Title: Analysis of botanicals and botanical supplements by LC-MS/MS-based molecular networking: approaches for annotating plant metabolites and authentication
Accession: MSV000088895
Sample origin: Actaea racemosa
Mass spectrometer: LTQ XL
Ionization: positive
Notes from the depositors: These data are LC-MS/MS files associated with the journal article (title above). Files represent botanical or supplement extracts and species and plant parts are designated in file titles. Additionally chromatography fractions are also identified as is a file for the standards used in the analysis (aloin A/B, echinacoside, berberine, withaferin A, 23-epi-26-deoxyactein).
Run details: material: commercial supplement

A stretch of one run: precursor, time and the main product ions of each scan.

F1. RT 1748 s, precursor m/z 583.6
583.6  100, 573.1  15, 566.3  9, 565.6  28, 557.7  5, 554.6  5, 552.2  11, 551.4  10, 543.6  6, 537.1  5, 525.5  18, 518.7  10, 514.8  31, 448.0  5, 446.8  50, 438.4  10, 421.5  6, 359.6  9, 344.0  11, 326.0  10, 314.9  13, 311.0  8

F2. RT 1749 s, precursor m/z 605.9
605.5  100, 587.5  9, 582.2  8, 576.4  10, 574.8  18, 573.6  37, 569.9  10, 548.7  11, 547.8  12, 545.5  14, 543.3  8, 537.1  8, 518.4  9, 483.4  16, 479.2  12, 468.8  9, 461.7  7, 455.0  14, 391.3  8, 378.3  14, 365.3  12, 309.4  27

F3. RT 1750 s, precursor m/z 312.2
312.3  37, 304.3  17, 297.3  26, 294.3  46, 293.3  50, 284.6  31, 282.0  21, 280.5  80, 279.3  100, 270.9  17, 254.2  23, 253.2  56, 252.0  22, 243.6  31, 237.0  18, 226.3  32, 210.0  15, 188.3  78, 176.0  39, 161.2  22, 142.9  40, 121.1  26

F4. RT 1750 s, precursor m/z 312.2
312.2  26, 296.4  25, 294.2  64, 293.3  41, 280.3  100, 279.0  43, 277.4  31, 270.1  14, 269.1  20, 268.1  14, 253.2  23, 247.0  43, 242.3  14, 238.2  18, 235.3  25, 209.7  23, 176.1  22, 158.1  14, 154.9  37, 142.9  36, 132.2  19, 127.1  15

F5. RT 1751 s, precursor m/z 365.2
347.2  37, 333.3  27, 321.5  7, 307.2  54, 305.2  49, 303.3  5, 297.3  6, 296.4  5, 293.2  4, 290.1  6, 281.4  5, 277.2  4, 267.2  5, 262.3  49, 253.0  4, 251.2  7, 245.2  4, 243.1  10, 213.2  12, 203.1  100, 185.0  55, 126.0  10

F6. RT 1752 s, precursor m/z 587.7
587.6  88, 581.8  11, 578.5  24, 577.8  37, 570.5  12, 569.8  26, 560.2  21, 558.5  27, 557.7  41, 556.5  19, 555.5  60, 551.6  12, 543.4  14, 529.4  100, 518.9  21, 503.9  31, 471.3  14, 451.0  32, 447.4  12, 437.3  33, 426.4  15, 317.2  18

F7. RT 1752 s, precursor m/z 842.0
824.8  28, 823.9  56, 813.9  9, 809.8  26, 807.9  9, 805.9  9, 797.8  10, 795.9  16, 784.9  40, 783.9  100, 783.1  20, 782.0  96, 781.3  23, 773.7  13, 767.8  9, 741.8  36, 697.8  8, 684.0  13, 585.5  24, 559.6  7, 377.5  14, 357.3  9

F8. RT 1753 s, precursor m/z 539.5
539.5  59, 523.5  8, 522.4  10, 520.8  15, 508.4  12, 507.4  48, 494.4  9, 493.4  11, 488.9  9, 481.3  9, 471.0  16, 386.5  8, 380.5  12, 313.3  21, 300.4  13, 299.3  29, 283.3  24, 282.3  100, 281.3  21, 236.3  12, 227.1  29, 195.0  28

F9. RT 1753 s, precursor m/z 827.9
819.3  5, 810.9  9, 809.9  44, 808.6  11, 795.8  20, 792.0  6, 784.0  7, 781.7  8, 770.9  9, 770.0  54, 769.3  40, 767.9  100, 765.6  11, 759.8  7, 755.7  5, 753.7  12, 740.1  8, 739.4  10, 727.8  12, 691.1  6, 570.6  6, 569.7  8

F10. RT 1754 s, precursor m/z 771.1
754.9  19, 753.9  27, 752.9  55, 739.8  37, 725.1  30, 720.7  12, 719.0  12, 713.9  67, 712.8  100, 711.9  44, 710.7  18, 708.6  17, 703.2  26, 702.5  41, 685.7  22, 671.7  12, 656.9  16, 634.7  28, 567.2  17, 524.5  17, 400.2  23, 397.0  27

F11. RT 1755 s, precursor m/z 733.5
733.7  59, 715.8  76, 714.8  66, 701.8  50, 700.6  28, 699.2  34, 698.0  29, 687.9  27, 685.7  33, 677.5  29, 665.9  32, 665.0  69, 597.7  22, 597.0  57, 508.8  39, 505.5  43, 504.7  23, 491.4  50, 479.5  100, 477.4  60, 463.3  37, 450.9  25

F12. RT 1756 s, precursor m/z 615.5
615.6  15, 597.4  6, 584.7  11, 583.6  13, 547.0  11, 541.5  4, 532.6  23, 531.5  100, 501.6  4, 479.1  14, 447.4  6, 439.5  17, 427.6  4, 411.3  4, 363.3  50, 362.6  7, 279.1  19, 262.9  7, 194.9  23, 179.9  7, 178.9  69, 177.0  12

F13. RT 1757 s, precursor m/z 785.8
786.0  17, 776.4  11, 768.8  23, 767.7  75, 754.9  17, 753.9  21, 753.3  12, 750.0  12, 728.8  12, 727.8  81, 726.9  80, 725.8  100, 724.9  23, 723.6  13, 717.2  19, 711.8  40, 700.8  16, 533.6  11, 532.6  15, 529.5  24, 245.2  11, 227.3  11

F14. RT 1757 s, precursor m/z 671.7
671.5  100, 663.4  4, 655.5  4, 652.0  3, 641.7  4, 639.7  32, 638.5  6, 635.8  4, 627.6  3, 613.7  11, 611.8  8, 604.4  5, 603.0  12, 599.7  4, 589.3  4, 588.7  7, 584.5  5, 467.5  10, 441.1  6, 391.3  4, 335.4  8, 309.3  4

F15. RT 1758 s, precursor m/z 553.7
553.5  57, 545.4  26, 544.7  34, 536.6  16, 535.4  36, 522.7  19, 521.5  41, 507.5  19, 493.4  47, 490.5  12, 485.2  43, 479.3  14, 465.3  21, 427.3  12, 409.3  11, 400.4  19, 380.2  12, 357.2  24, 323.2  16, 314.3  12, 313.2  100, 298.5  16

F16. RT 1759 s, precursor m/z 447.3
447.5  11, 431.1  12, 429.4  12, 427.8  4, 418.5  6, 416.5  4, 415.4  10, 414.4  5, 411.3  5, 389.2  10, 387.5  5, 379.1  100, 363.3  85, 343.2  5, 310.9  17, 307.1  7, 305.7  5, 288.6  10, 279.2  25, 195.2  7, 149.0  4, 141.0  4

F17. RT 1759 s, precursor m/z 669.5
669.6  90, 662.5  9, 651.1  13, 637.7  61, 636.6  100, 635.8  12, 633.8  17, 632.4  10, 618.7  8, 601.0  64, 589.8  15, 575.4  8, 543.6  9, 533.0  23, 505.7  11, 491.5  8, 465.3  21, 413.4  24, 370.1  10, 311.3  21, 283.2  27, 237.7  9

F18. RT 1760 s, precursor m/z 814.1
805.4  12, 796.9  16, 795.8  69, 783.0  12, 781.9  26, 770.6  6, 768.2  7, 767.4  6, 757.8  17, 756.9  31, 755.7  70, 753.8  100, 739.6  18, 713.9  12, 711.8  6, 699.8  6, 697.7  6, 677.3  19, 670.9  6, 661.5  9, 640.7  6, 585.8  9

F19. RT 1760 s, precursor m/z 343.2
330.9  3, 326.3  6, 325.2  7, 311.2  10, 310.3  10, 297.5  4, 282.3  21, 266.9  4, 240.3  100, 227.1  4, 217.0  6

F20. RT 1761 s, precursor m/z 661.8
661.7  59, 647.3  19, 644.0  100, 643.0  23, 631.7  34, 629.5  30, 626.5  50, 616.4  16, 615.2  22, 602.7  18, 593.2  41, 590.6  16, 587.6  34, 573.5  32, 561.9  25, 523.7  31, 467.1  16, 461.5  47, 446.4  17, 406.5  23, 405.2  19, 384.6  18

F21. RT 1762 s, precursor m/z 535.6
535.5  14, 526.2  13, 517.2  23, 513.2  24, 504.6  19, 503.5  39, 499.6  9, 489.4  11, 477.5  20, 476.4  9, 475.5  27, 473.5  18, 468.2  11, 467.2  100, 414.9  16, 409.4  17, 400.4  10, 398.7  18, 392.3  9, 370.6  11, 231.9  10, 209.5  17

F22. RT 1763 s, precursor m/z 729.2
711.7  65, 710.5  38, 699.4  12, 697.7  51, 696.4  24, 685.0  11, 671.7  81, 670.7  100, 669.7  22, 668.6  32, 661.0  19, 643.1  21, 607.6  18, 593.1  37, 565.6  23, 560.5  13, 551.7  15, 535.5  12, 528.3  17, 475.4  14, 305.4  30, 295.1  17

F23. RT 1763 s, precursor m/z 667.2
649.7  8, 635.5  100, 617.5  10, 598.9  13, 582.6  12, 552.6  9, 545.5  10, 544.9  7, 543.6  14, 530.9  9, 501.6  5, 491.5  6, 487.3  13, 485.4  8, 479.4  6, 445.6  7, 429.4  5, 371.3  11, 311.3  7, 301.2  5, 283.2  9, 271.9  6

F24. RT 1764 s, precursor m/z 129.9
130.0  33, 111.9  3, 110.7  5, 101.9  12, 99.8  100, 73.9  64, 57.0  5

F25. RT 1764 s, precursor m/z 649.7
649.7  100, 636.9  11, 631.8  17, 631.0  20, 620.3  10, 617.6  27, 616.6  12, 603.3  8, 601.4  8, 593.0  16, 581.7  20, 580.8  21, 564.2  10, 533.5  8, 523.3  9, 463.2  27, 443.5  13, 377.4  30, 359.4  12, 337.3  18, 302.1  16, 191.8  8

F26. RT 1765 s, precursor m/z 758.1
758.3  11, 742.7  8, 741.0  22, 739.8  62, 728.9  14, 726.9  23, 725.7  44, 715.3  9, 700.9  46, 699.7  100, 697.7  39, 695.8  8, 689.7  9, 683.8  17, 669.9  9, 642.7  12, 616.9  11, 575.7  9, 516.7  8, 503.4  12, 475.6  19, 407.5  8

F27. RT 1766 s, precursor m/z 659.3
659.5  64, 641.6  65, 640.7  64, 638.0  25, 627.8  100, 627.0  26, 625.9  41, 617.5  18, 614.3  16, 601.7  71, 600.5  36, 599.7  40, 597.7  16, 590.9  45, 525.0  20, 523.0  37, 517.5  20, 439.3  22, 429.4  16, 371.5  18, 353.3  25, 327.2  21

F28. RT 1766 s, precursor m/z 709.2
691.8  16, 690.9  32, 677.7  100, 676.7  63, 673.5  27, 670.4  18, 652.2  16, 640.7  43, 637.4  13, 611.6  15, 602.9  15, 595.7  14, 573.0  40, 531.5  15, 508.5  12, 481.4  17, 480.4  11, 479.2  12, 466.3  14, 451.5  11, 437.0  11, 298.0  15

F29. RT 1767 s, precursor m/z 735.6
735.7  17, 717.6  4, 716.8  4, 703.7  100, 702.8  14, 691.0  3, 690.3  4, 667.8  5, 666.8  6, 598.7  8, 595.3  3, 573.6  5, 508.9  3, 497.5  7, 492.7  4, 479.5  14, 478.5  6, 456.5  3, 451.6  3, 450.5  8, 447.5  7, 348.5  3

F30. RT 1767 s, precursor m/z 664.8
664.6  65, 655.1  21, 647.0  43, 646.0  19, 633.6  21, 632.5  17, 631.8  19, 627.1  28, 608.7  76, 608.0  100, 604.5  15, 596.7  17, 552.3  71, 537.4  19, 496.4  15, 495.1  18, 453.5  21, 356.5  18, 338.4  34, 336.4  30, 317.6  20, 232.3  17

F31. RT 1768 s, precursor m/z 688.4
678.6  24, 676.8  15, 673.0  15, 670.1  16, 669.4  16, 656.7  42, 655.7  100, 654.2  23, 649.8  22, 631.5  23, 629.7  20, 627.8  28, 626.0  18, 613.8  15, 603.6  18, 560.5  19, 527.2  31, 469.6  23, 467.5  16, 324.2  28, 294.4  14, 219.4  15

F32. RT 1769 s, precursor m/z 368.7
368.5  93, 351.3  6, 350.3  3, 338.4  5, 337.2  100, 336.3  14, 327.3  19, 326.5  6, 324.4  16, 311.3  8, 309.2  7, 301.3  94, 300.4  10, 281.0  5, 275.6  3, 268.3  3, 267.3  4, 233.1  5, 209.3  5, 195.1  5, 135.2  3

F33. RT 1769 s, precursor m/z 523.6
523.6  73, 514.6  7, 513.6  6, 508.4  9, 505.5  15, 493.4  12, 491.6  38, 490.9  34, 477.0  6, 465.4  9, 464.4  8, 463.6  6, 455.1  59, 421.4  10, 387.6  7, 386.9  7, 349.4  10, 337.1  6, 299.3  16, 298.4  100, 271.4  29, 270.4  70

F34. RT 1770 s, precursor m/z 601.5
601.9  19, 584.5  18, 583.2  20, 569.4  26, 565.5  13, 559.5  13, 555.3  11, 543.6  18, 541.7  13, 533.0  31, 511.1  20, 465.2  100, 433.4  11, 429.3  9, 384.0  12, 268.3  9, 263.1  18, 249.0  27, 197.1  11, 195.0  9, 179.1  75, 177.0  12

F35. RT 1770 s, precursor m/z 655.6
655.6  100, 647.9  18, 637.7  10, 636.8  10, 632.7  12, 631.8  68, 628.8  11, 626.1  10, 623.4  30, 612.4  11, 611.6  9, 603.4  9, 602.7  10, 587.0  24, 554.4  15, 519.2  9, 486.4  24, 479.5  48, 453.3  9, 451.3  22, 413.2  29, 283.3  12

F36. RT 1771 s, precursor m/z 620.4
620.6  100, 604.0  51, 602.4  37, 601.4  69, 588.5  25, 587.7  36, 575.5  24, 553.0  28, 552.4  26, 545.5  24, 539.9  31, 535.6  30, 531.3  30, 457.4  41, 447.3  27, 403.3  28, 391.3  35, 377.3  26, 363.4  36, 335.5  23, 331.3  34, 313.5  32

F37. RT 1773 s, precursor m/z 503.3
503.5  10, 488.3  9, 487.1  6, 485.4  36, 484.6  7, 482.8  7, 471.4  100, 470.6  20, 466.7  6, 445.6  9, 441.3  10, 439.5  24, 435.1  33, 415.3  7, 414.4  6, 400.3  12, 388.3  6, 336.3  9, 331.1  6, 281.1  22, 277.2  5, 240.9  8

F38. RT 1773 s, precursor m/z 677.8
677.6  100, 659.4  31, 645.3  28, 642.8  44, 641.6  17, 633.1  14, 631.8  37, 621.6  12, 617.6  18, 608.9  16, 554.5  14, 546.5  17, 544.5  18, 540.8  42, 532.3  11, 504.9  16, 495.5  14, 481.5  14, 465.1  11, 449.5  17, 421.3  13, 237.9  25

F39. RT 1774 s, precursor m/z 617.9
613.5  30, 609.3  15, 599.5  26, 585.4  33, 569.5  13, 563.0  14, 549.3  29, 534.6  18, 533.5  100, 532.9  14, 483.2  27, 481.0  19, 366.0  13, 365.3  30, 364.4  29, 358.3  14, 281.1  14, 276.0  14, 254.0  29, 231.9  13, 196.9  23, 180.9  31

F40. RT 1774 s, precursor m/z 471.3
471.6  20, 453.3  12, 441.1  5, 439.3  21, 438.4  12, 432.2  8, 413.6  5, 404.8  9, 403.1  12, 387.4  34, 369.3  5, 341.5  6, 339.4  4, 331.2  9, 330.2  100, 329.3  67, 283.2  8, 218.9  10, 209.2  5, 183.2  5, 170.9  9, 135.0  10

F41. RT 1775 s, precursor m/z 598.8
589.3  22, 582.7  24, 581.5  75, 567.5  100, 563.5  29, 562.6  26, 555.2  53, 548.2  22, 546.7  29, 530.9  38, 519.7  32, 510.6  34, 485.9  27, 479.4  32, 467.1  28, 463.2  38, 438.4  34, 423.5  38, 395.3  23, 393.9  41, 336.7  53, 263.2  23

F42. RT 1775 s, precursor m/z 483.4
483.4  8, 474.4  8, 465.5  39, 464.6  22, 453.5  8, 451.1  37, 450.2  11, 447.4  9, 437.2  6, 423.4  13, 415.5  29, 411.3  7, 408.5  10, 397.3  8, 373.8  7, 346.9  8, 343.3  43, 329.2  100, 324.2  8, 323.2  7, 311.2  10, 195.3  14

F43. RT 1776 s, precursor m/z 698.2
679.7  85, 674.4  29, 669.8  33, 668.0  19, 666.5  26, 665.6  100, 662.6  20, 660.7  22, 644.6  19, 641.6  21, 620.4  41, 613.9  57, 611.7  24, 601.1  32, 543.9  21, 496.4  27, 447.3  22, 446.6  40, 438.9  20, 376.0  24, 321.9  24, 312.4  32

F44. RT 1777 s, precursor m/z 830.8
812.9  19, 812.0  100, 807.3  9, 798.9  43, 797.9  46, 789.8  14, 774.3  37, 773.2  18, 771.0  37, 770.1  32, 769.2  32, 768.0  11, 757.0  10, 756.0  17, 740.2  12, 713.3  15, 703.4  11, 699.9  9, 693.8  12, 692.9  9, 685.0  13, 671.8  12

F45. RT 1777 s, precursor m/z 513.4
513.6  21, 495.3  29, 494.4  25, 485.5  17, 482.5  32, 481.5  40, 480.6  29, 467.2  20, 455.3  17, 453.3  29, 445.5  12, 444.9  39, 439.5  19, 425.3  15, 411.4  18, 376.9  23, 370.1  14, 363.0  15, 310.4  14, 283.2  100, 255.3  17, 241.2  12

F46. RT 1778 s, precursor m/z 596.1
587.4  100, 580.7  14, 569.5  13, 565.6  16, 564.7  29, 563.5  65, 527.5  16, 521.3  19, 510.5  23, 507.6  16, 470.7  15, 468.4  14, 466.2  14, 462.0  20, 461.3  67, 417.5  23, 415.3  14, 380.3  42, 358.3  27, 336.3  17, 314.3  15, 283.2  16

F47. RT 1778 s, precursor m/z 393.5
393.3  100, 390.6  4, 375.4  5, 369.5  3, 361.3  11, 352.2  2, 335.3  30, 333.5  5, 332.8  5, 325.1  12, 319.4  6, 310.4  3, 309.4  3, 305.3  9, 291.1  3, 290.2  13, 282.3  2, 281.3  10, 267.0  4, 257.0  6, 249.0  3, 238.9  3

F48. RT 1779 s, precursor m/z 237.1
237.1  4, 223.0  18, 221.2  9, 219.2  16, 217.9  7, 215.7  4, 209.0  3, 208.0  4, 207.0  100, 205.1  38, 181.0  5, 180.1  4, 178.9  24, 177.1  10, 172.6  3, 145.2  3, 123.1  6, 95.1  4

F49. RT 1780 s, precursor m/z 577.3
577.4  24, 561.5  100, 560.4  17, 559.6  32, 558.8  33, 547.7  21, 545.6  39, 544.6  35, 517.2  19, 509.1  46, 493.8  15, 491.3  52, 489.5  18, 476.4  15, 467.3  19, 442.5  19, 441.1  25, 421.3  18, 407.2  19, 405.3  16, 313.1  23, 298.1  23

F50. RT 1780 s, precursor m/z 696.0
695.7  34, 678.4  16, 677.6  20, 664.5  22, 663.5  100, 661.2  11, 649.5  14, 635.3  18, 631.7  15, 626.6  10, 569.4  12, 559.0  9, 513.2  9, 507.7  14, 487.5  19, 485.3  9, 474.5  9, 381.1  12, 371.3  13, 343.7  9, 331.4  12, 311.2  30

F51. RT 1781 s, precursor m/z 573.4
569.6  12, 565.2  26, 564.1  42, 555.5  25, 541.8  10, 541.1  24, 518.5  9, 515.6  9, 514.8  14, 504.7  10, 439.2  46, 437.3  100, 380.3  11, 377.2  9, 358.3  14, 355.4  11, 332.8  13, 312.8  25, 292.9  11, 254.0  9, 232.1  17, 223.2  8

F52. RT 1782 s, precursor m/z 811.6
811.8  7, 802.2  8, 795.8  15, 793.9  20, 793.1  14, 768.1  8, 757.4  5, 754.0  100, 753.1  13, 751.7  14, 744.0  6, 723.9  6, 711.9  6, 709.8  7, 705.3  4, 684.8  9, 683.9  7, 675.1  11, 657.2  7, 641.5  9, 539.1  5, 502.5  4

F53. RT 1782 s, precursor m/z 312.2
312.1  42, 307.2  15, 293.0  22, 285.2  12, 280.2  59, 279.1  100, 270.1  44, 265.3  14, 254.4  35, 253.5  16, 249.3  11, 243.8  24, 238.1  19, 224.0  32, 223.1  15, 214.2  14, 208.8  13, 196.9  12, 181.0  26, 142.9  31, 116.1  20, 96.9  11

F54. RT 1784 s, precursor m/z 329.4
322.5  14, 314.5  7, 313.4  9, 312.4  21, 311.2  50, 310.1  7, 298.8  14, 297.2  35, 296.2  8, 287.5  9, 269.3  11, 268.3  100, 267.7  14, 255.1  37, 254.1  10, 251.1  8, 226.2  7, 217.2  25, 211.0  12, 199.0  12, 186.3  17, 139.1  9

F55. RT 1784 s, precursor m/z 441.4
425.6  5, 422.8  7, 420.1  3, 409.4  11, 408.5  16, 400.2  6, 381.3  6, 377.4  4, 373.1  5, 368.5  4, 367.1  8, 353.4  5, 351.9  6, 329.3  12, 324.4  4, 322.3  4, 315.1  100, 308.5  8, 301.2  6, 181.0  3, 171.0  6, 134.8  8

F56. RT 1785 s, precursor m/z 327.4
327.4  22, 310.6  23, 309.1  37, 299.2  23, 297.4  11, 296.4  17, 295.1  55, 283.1  18, 270.3  12, 269.0  9, 259.0  22, 255.1  12, 251.0  9, 226.3  12, 222.9  15, 215.0  15, 200.9  9, 195.1  16, 186.2  80, 133.0  14, 126.8  100, 99.0  32

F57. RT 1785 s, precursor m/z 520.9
512.2  33, 504.5  17, 503.4  100, 502.1  16, 489.5  63, 488.8  47, 487.8  28, 463.6  22, 462.7  14, 453.2  38, 448.3  15, 433.4  17, 403.2  19, 355.3  14, 349.3  26, 346.3  33, 291.4  29, 237.2  14, 231.0  23, 217.7  14, 199.1  15, 189.3  15

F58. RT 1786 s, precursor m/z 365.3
347.3  37, 335.4  10, 333.2  39, 329.2  7, 321.3  4, 319.1  6, 307.3  75, 305.1  30, 303.4  3, 297.2  5, 293.2  3, 290.2  7, 280.4  3, 277.1  8, 262.3  74, 249.3  5, 241.3  3, 203.1  100, 185.1  41, 177.2  7, 126.0  5, 122.9  3

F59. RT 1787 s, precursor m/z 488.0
472.1  6, 471.4  10, 470.1  9, 469.3  9, 460.2  7, 456.4  41, 455.4  100, 451.2  6, 445.6  6, 444.3  8, 428.2  9, 426.4  7, 414.6  6, 413.2  11, 397.2  6, 393.3  6, 367.1  10, 355.5  5, 327.3  39, 299.1  6, 287.1  6, 160.1  8

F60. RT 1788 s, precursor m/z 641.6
641.7  47, 624.6  29, 623.3  25, 611.7  15, 609.5  100, 603.4  12, 597.5  31, 583.7  16, 554.6  13, 522.6  12, 493.7  15, 488.2  34, 465.4  29, 413.3  12, 388.4  42, 387.7  12, 349.1  14, 309.3  16, 287.4  15, 283.3  57, 249.3  11, 188.2  12

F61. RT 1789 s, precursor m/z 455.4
446.4  7, 438.6  5, 437.4  9, 436.3  10, 423.4  49, 422.7  24, 419.4  5, 397.4  23, 395.1  12, 386.9  14, 381.3  4, 367.3  11, 366.3  6, 357.3  5, 343.4  4, 338.9  6, 329.3  100, 315.2  21, 308.3  9, 255.2  5, 217.2  9, 171.0  12

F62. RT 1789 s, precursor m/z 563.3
563.6  15, 554.1  16, 546.8  7, 545.1  46, 531.4  54, 530.5  100, 527.8  13, 519.4  14, 513.9  11, 503.6  13, 501.0  12, 499.6  19, 494.7  13, 488.7  15, 485.6  10, 479.5  10, 474.2  13, 419.2  12, 391.4  10, 385.6  11, 295.4  9, 251.1  9

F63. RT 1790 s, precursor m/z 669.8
669.6  100, 661.0  22, 653.2  11, 651.6  15, 639.0  12, 637.6  55, 632.8  17, 611.4  15, 601.1  49, 562.0  28, 507.4  20, 494.5  27, 493.5  68, 488.7  11, 480.6  12, 466.3  24, 465.4  67, 441.4  48, 329.4  14, 325.8  15, 311.4  24, 283.4  31
